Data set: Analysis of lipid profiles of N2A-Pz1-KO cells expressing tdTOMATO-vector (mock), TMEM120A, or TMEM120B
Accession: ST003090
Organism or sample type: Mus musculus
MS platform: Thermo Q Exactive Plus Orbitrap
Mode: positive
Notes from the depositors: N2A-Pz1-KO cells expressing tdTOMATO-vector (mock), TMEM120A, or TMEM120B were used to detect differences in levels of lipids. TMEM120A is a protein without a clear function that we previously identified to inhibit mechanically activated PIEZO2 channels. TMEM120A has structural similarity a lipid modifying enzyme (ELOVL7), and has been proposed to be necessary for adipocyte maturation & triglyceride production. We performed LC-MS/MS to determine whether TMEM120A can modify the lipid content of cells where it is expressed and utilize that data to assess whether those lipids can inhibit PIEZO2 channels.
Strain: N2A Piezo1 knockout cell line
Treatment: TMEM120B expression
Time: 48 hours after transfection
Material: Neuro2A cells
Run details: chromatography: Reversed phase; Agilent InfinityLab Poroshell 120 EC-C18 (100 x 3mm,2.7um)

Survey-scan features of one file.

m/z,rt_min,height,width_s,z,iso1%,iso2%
404.2060,6.61,8.8e6,12,1,25,3
387.1794,6.61,5.6e6,12,1,25,-
474.2842,6.61,2.6e6,12,1,29,-
409.1611,6.61,1.7e6,12,1,24,-
488.2997,6.61,1.1e6,12,1,31,5
432.2372,6.62,2.1e6,12,1,26,4
498.2819,6.89,8.8e5,16,1,25,4
318.2805,7.03,2.2e6,12,1,18,1
402.2268,7.34,8.3e5,48,-,-,-
332.1486,7.35,1.8e6,56,-,-,-
337.1039,7.35,1.8e6,59,1,20,2
432.2373,7.38,3.6e6,11,1,27,4
415.2107,7.38,2.1e6,11,1,27,4
315.1221,7.38,1.6e6,57,1,22,-
460.2685,7.38,8.4e5,12,1,27,4
502.3155,7.38,1.6e6,12,1,32,5
304.2993,7.44,9.2e5,12,1,21,3
387.1924,7.67,1.3e6,11,1,21,2
304.2841,7.79,9.1e5,19,-,-,-
327.0773,7.95,1.6e6,12,1,21,2
316.3203,7.95,1.5e6,32,1,22,3
430.8874,7.98,2.8e6,23,-,-,-
428.8905,7.99,1.5e6,23,-,-,-
434.8814,8.02,1.0e6,22,-,-,-
447.9139,8.07,1.4e6,22,1,11,82
432.8844,8.08,2.3e6,22,1,11,-
454.8662,8.08,1.2e6,23,-,-,-
365.1351,8.10,4.8e6,20,1,22,-
388.2109,8.10,1.6e6,21,-,-,-
452.8692,8.10,1.5e6,22,-,-,-
445.2769,8.12,1.1e6,19,-,-,-
343.1533,8.13,1.0e7,20,1,23,2
360.1797,8.15,6.8e6,20,1,22,2
431.2613,8.15,1.8e6,20,-,-,-
444.2735,8.17,3.8e6,21,-,-,-
430.2580,8.18,6.4e6,20,-,-,-
372.3100,8.19,1.0e6,12,1,23,2
352.3050,8.25,1.1e6,26,-,-,-
496.2661,8.27,1.5e6,18,-,-,-
308.2788,8.37,2.7e6,20,1,17,-
500.3700,8.43,3.2e6,15,1,28,-
486.3544,8.44,2.9e6,14,-,-,-
621.3021,8.46,2.2e6,16,1,33,6
603.2916,8.46,1.7e6,12,1,34,8
399.2497,8.46,7.4e6,14,1,22,-
363.2270,8.46,1.7e6,14,1,13,-
450.3321,8.46,1.0e6,16,-,-,-
638.3287,8.46,9.5e5,16,1,35,11
383.2029,8.47,2.4e7,17,1,21,2
434.3103,8.47,3.6e6,18,1,25,4
361.2212,8.49,8.5e7,15,1,20,-
378.2478,8.49,5.9e7,15,1,20,2
743.4171,8.49,6.5e6,12,1,41,-
570.2815,8.49,1.5e6,16,1,37,-
448.3259,8.50,2.7e7,18,1,26,-
462.3415,8.50,1.7e7,17,1,27,4
406.2789,8.50,6.9e6,17,1,22,-
330.3358,8.50,1.5e6,12,1,23,3
301.1403,8.53,1.0e6,17,-,-,-
366.2629,8.55,9.1e5,20,1,24,-
468.3075,8.56,2.2e7,12,1,26,4
490.2895,8.58,2.8e6,13,1,28,4
426.2605,8.67,9.8e5,11,1,23,-
573.3016,8.68,8.7e5,12,1,27,6
572.2972,8.69,1.2e6,14,-,-,-
442.3519,8.72,9.2e5,15,1,27,-
500.2758,8.81,4.9e6,11,1,27,4
528.2922,8.81,1.2e6,26,1,27,-
339.2886,8.83,1.3e6,19,1,23,3
623.3178,8.85,8.4e5,18,1,32,8
599.3178,8.85,4.6e6,12,1,32,6
581.3073,8.85,3.9e6,12,1,29,6
494.3232,8.88,4.1e7,16,1,27,4
516.3051,8.88,6.2e6,16,1,28,4
452.2763,8.90,1.8e7,13,1,25,3
476.2764,8.90,1.8e6,19,-,-,-
524.2973,8.91,7.1e6,13,1,28,4
474.2583,8.92,1.2e6,14,-,-,-
403.2318,8.94,3.2e6,13,1,21,3
454.3281,8.94,9.7e5,12,-,-,-
490.3367,8.95,1.2e6,13,1,27,5
504.3050,8.98,9.6e5,10,1,26,-
482.3233,8.99,6.0e6,12,1,26,4
400.3413,8.99,3.8e6,12,-,-,-
511.3022,9.00,2.1e6,11,-,-,-
493.2918,9.01,8.7e5,12,-,-,-
401.3447,9.03,9.3e5,11,1,14,-
386.3984,9.09,8.8e5,12,1,27,-
304.2476,9.10,6.0e6,13,1,20,-
521.3423,9.10,2.9e6,15,-,-,-
568.3386,9.11,2.8e6,14,1,35,4
542.3208,9.11,1.8e6,16,-,-,-
520.3389,9.13,1.0e7,15,-,-,-
544.3388,9.13,8.2e6,13,1,31,5
566.3207,9.13,1.5e6,13,1,33,-
437.2655,9.17,1.7e6,15,1,26,4
342.3723,9.20,1.3e6,11,-,-,-
508.3387,9.22,3.1e6,13,1,28,4
502.2917,9.23,4.3e7,11,1,28,5
526.2918,9.23,1.4e7,12,1,30,4
426.3569,9.23,3.2e6,13,1,29,-
548.2737,9.23,1.2e6,11,1,27,6
478.2921,9.23,2.3e7,13,1,26,4
524.2739,9.23,3.2e6,12,1,29,-
306.2631,9.26,9.9e5,12,1,20,-
358.3671,9.28,3.0e6,12,1,23,3
466.2921,9.31,1.5e6,11,1,25,-
614.4824,9.33,8.4e5,14,1,36,-
570.3542,9.36,2.9e6,12,1,31,-
397.2705,9.36,9.8e5,16,1,23,-
518.3210,9.40,1.7e7,13,1,27,4
496.3391,9.42,1.4e8,12,1,28,5
991.6700,9.42,3.3e6,6,1,50,18
601.3335,9.42,5.2e6,12,1,33,7
583.3229,9.42,4.5e6,11,1,33,7
1013.6521,9.42,1.1e6,5,1,51,17
570.4563,9.42,9.6e5,13,1,41,8
1017.6858,9.43,3.5e6,7,1,57,21
1039.6676,9.43,1.0e6,7,1,59,25
546.3541,9.46,4.3e6,17,1,34,15
528.3071,9.47,1.2e7,12,1,30,5
526.4300,9.50,9.0e5,15,1,44,9
526.3125,9.51,6.9e6,12,1,28,-
370.2005,9.54,7.1e6,12,1,24,3
454.2921,9.54,5.6e6,11,1,26,3
353.1739,9.54,1.5e6,12,1,21,-
375.1558,9.55,1.3e6,9,1,26,-
339.2887,9.56,9.9e5,16,1,24,-
504.3076,9.57,1.7e7,19,1,27,4
529.3978,9.61,1.2e7,12,1,29,5
482.4041,9.61,1.1e6,15,1,30,-
1043.7017,9.63,6.5e6,10,1,57,20
1065.6836,9.63,1.6e6,7,1,62,23
522.3549,9.64,1.9e8,15,1,30,5
551.3801,9.65,1.5e6,15,1,28,-
544.3363,9.66,2.4e7,15,1,30,5
560.3103,9.66,9.0e5,14,1,31,-
438.3782,9.70,1.0e6,14,1,28,-
487.3512,9.73,1.3e6,11,-,-,-
1023.6369,9.74,1.0e6,9,1,59,-
1001.6549,9.74,1.7e6,7,1,52,19
480.3081,9.75,1.0e8,12,1,25,4
959.6078,9.76,2.2e6,8,1,51,15
315.1737,9.79,8.6e5,12,1,29,-
572.3700,9.81,1.7e6,11,-,-,-
1003.7068,9.81,9.5e5,6,1,55,19
482.3593,9.85,5.9e7,11,1,27,4
510.3547,9.85,2.0e6,10,1,26,-
504.3414,9.86,7.1e6,12,1,26,4
529.5293,9.86,1.4e6,11,-,-,-
428.3728,9.86,1.3e6,10,1,28,5
654.4330,9.86,1.1e6,9,1,40,9
556.3963,9.87,6.9e6,10,1,31,5
578.3782,9.87,2.3e6,10,1,35,8
530.3233,9.93,6.4e6,12,1,30,4
440.3130,9.97,4.6e6,11,1,25,-
548.3703,9.99,3.6e6,20,1,34,-
508.3756,10.03,1.6e7,12,1,29,5
530.3572,10.03,2.3e6,11,1,30,5
536.3704,10.04,1.4e6,12,1,32,5
582.4122,10.06,1.6e6,12,1,30,-
506.3239,10.12,1.2e7,13,1,28,4
466.3288,10.16,1.3e6,12,1,27,3
654.3310,10.19,5.7e6,11,1,36,8
637.3044,10.19,3.6e6,11,1,36,8
724.4091,10.19,2.3e6,12,1,41,-
738.4247,10.19,2.3e6,12,1,40,10
682.3622,10.19,1.2e6,12,1,44,8
659.2863,10.19,1.4e6,10,1,38,7
396.3103,10.23,1.7e6,11,1,23,3
401.2656,10.23,1.2e6,10,1,26,-
524.3706,10.30,4.9e7,12,1,29,5
546.3524,10.30,9.0e6,13,1,29,5
504.3059,10.41,1.4e6,12,-,-,-
482.3236,10.42,1.2e7,11,1,26,4
696.4799,10.44,4.0e6,11,1,39,9
550.3860,10.45,1.7e7,12,1,31,6
572.3678,10.45,3.6e6,11,1,32,6
532.3390,10.45,1.9e6,12,1,29,6
440.4093,10.54,1.2e6,12,1,28,5
313.2732,10.57,1.5e6,11,1,20,-
353.2656,10.58,4.6e6,11,1,21,2
331.2838,10.58,4.1e6,11,1,21,2
348.3103,10.59,2.5e6,11,-,-,-
530.3213,10.60,1.9e6,17,1,30,-
508.3395,10.61,1.5e7,15,1,28,5
722.4957,10.61,1.6e6,13,1,39,9
510.3912,10.72,1.6e7,12,1,29,5
532.3731,10.72,2.9e6,10,1,29,5
584.4278,10.75,1.4e6,12,1,35,6
379.2813,10.77,4.7e6,12,1,23,3
339.2889,10.77,1.3e6,12,1,25,-
374.3260,10.79,4.9e6,11,-,-,-
357.2994,10.79,3.6e6,12,1,24,-
568.4929,10.80,9.4e5,11,1,35,-
413.3231,10.82,1.3e7,12,1,25,3
375.3293,10.82,1.1e6,11,1,15,-
408.3679,10.83,8.1e6,11,1,25,3
391.3411,10.83,6.4e6,11,1,24,3
436.3991,10.83,1.4e6,10,1,29,-
